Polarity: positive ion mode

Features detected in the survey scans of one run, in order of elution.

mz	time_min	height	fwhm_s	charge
143.963	11.89	3.9e1	23	-
529.419	11.91	4.1e1	9	-
440.366	11.91	1.0e2	7	-
396.340	11.91	6.3e1	7	-
102.509	11.92	5.5e1	50	-
154.988	11.92	4.8e1	5	-
101.072	11.92	3.9e1	45	-
379.310	11.94	4.9e1	12	-
335.284	11.95	6.4e1	17	-
141.968	11.97	7.4e1	6	-
440.358	11.99	1.1e2	3	-
454.384	12.00	5.3e1	5	-
542.431	12.00	4.0e1	6	1
498.401	12.01	5.1e1	4	-
141.962	12.02	6.7e1	5	-
335.279	12.04	6.1e1	9	-
410.354	12.04	5.0e1	21	-
366.324	12.06	5.4e1	4	-
440.365	12.07	1.1e2	7	-
115.967	12.07	3.9e1	72	-
410.347	12.09	6.0e1	6	-
498.407	12.09	5.8e1	19	-
379.313	12.09	4.9e1	5	-
379.306	12.15	5.1e1	9	-
223.995	12.17	3.8e1	5	-
130.010	12.18	5.6e1	40	-
616.469	12.18	5.4e1	10	-
572.443	12.19	7.8e1	37	1
542.437	12.19	4.6e1	11	-
410.352	12.19	7.7e1	19	-
335.279	12.19	5.8e1	3	-
440.360	12.22	1.1e2	13	-
440.365	12.23	1.1e2	9	-
366.326	12.23	5.8e1	9	-
454.379	12.24	8.4e1	41	-
379.312	12.25	6.4e1	9	-
529.430	12.25	5.8e1	3	-
186.963	12.26	5.6e1	4	-
335.283	12.27	7.4e1	20	-
380.329	12.27	4.6e1	10	-
528.417	12.28	1.3e2	42	-
498.403	12.28	6.0e1	8	1
141.962	12.29	6.6e1	17	-
441.365	12.29	4.3e1	21	-
396.336	12.31	7.2e1	28	-
401.288	12.31	4.0e1	6	-
440.361	12.32	1.2e2	3	-
366.325	12.32	4.7e1	4	-
379.307	12.35	5.1e1	7	-
366.319	12.35	5.1e1	6	-
424.355	12.36	3.7e1	5	-
379.313	12.37	4.3e1	22	-
440.365	12.39	7.7e1	4	-
182.965	12.41	6.0e1	4	-
572.441	12.41	4.5e1	15	-
141.959	12.43	5.3e1	3	-
366.326	12.44	4.8e1	7	-
454.370	12.46	4.8e1	4	-
498.404	12.46	3.8e1	20	-
153.955	12.47	3.8e1	10	-
186.971	12.50	6.7e1	4	-
440.368	12.51	6.2e1	4	-
279.163	12.52	4.9e1	18	-
205.086	12.52	4.3e1	5	-
141.961	12.52	6.0e1	3	-
556.450	12.52	4.3e1	11	-
151.953	12.53	4.2e1	27	-
468.393	12.55	3.7e1	5	-
454.383	12.56	3.9e1	5	-
484.389	12.57	6.4e1	35	-
528.417	12.57	5.2e1	20	-
141.965	12.60	7.9e1	8	-
186.968	12.61	6.9e1	4	-
556.442	12.61	3.9e1	4	-
141.961	12.63	6.7e1	23	-
512.423	12.67	5.8e1	16	-
556.453	12.68	5.0e1	8	-
153.953	12.68	4.4e1	3	-
151.955	12.69	3.8e1	13	-
158.005	12.70	6.9e1	48	-
484.389	12.73	6.4e1	35	-
454.381	12.73	3.8e1	7	-
279.165	12.77	6.8e1	7	-
440.357	12.77	5.6e1	9	-
512.424	12.78	5.1e1	5	-
205.088	12.79	5.3e1	10	-
556.443	12.79	5.2e1	12	-
572.443	12.79	4.4e1	10	-
184.988	12.81	7.8e1	65	-
468.392	12.81	6.3e1	17	-
223.992	12.82	5.1e1	22	-
140.997	12.82	4.1e1	11	-
165.987	12.82	4.0e1	4	-
113.966	12.83	6.4e1	11	-
184.990	12.87	8.0e1	3	-
186.973	12.89	6.5e1	8	-
154.967	12.89	3.9e1	7	-
223.989	12.90	4.8e1	5	-
468.387	12.91	4.8e1	6	-
153.957	12.91	4.1e1	16	-
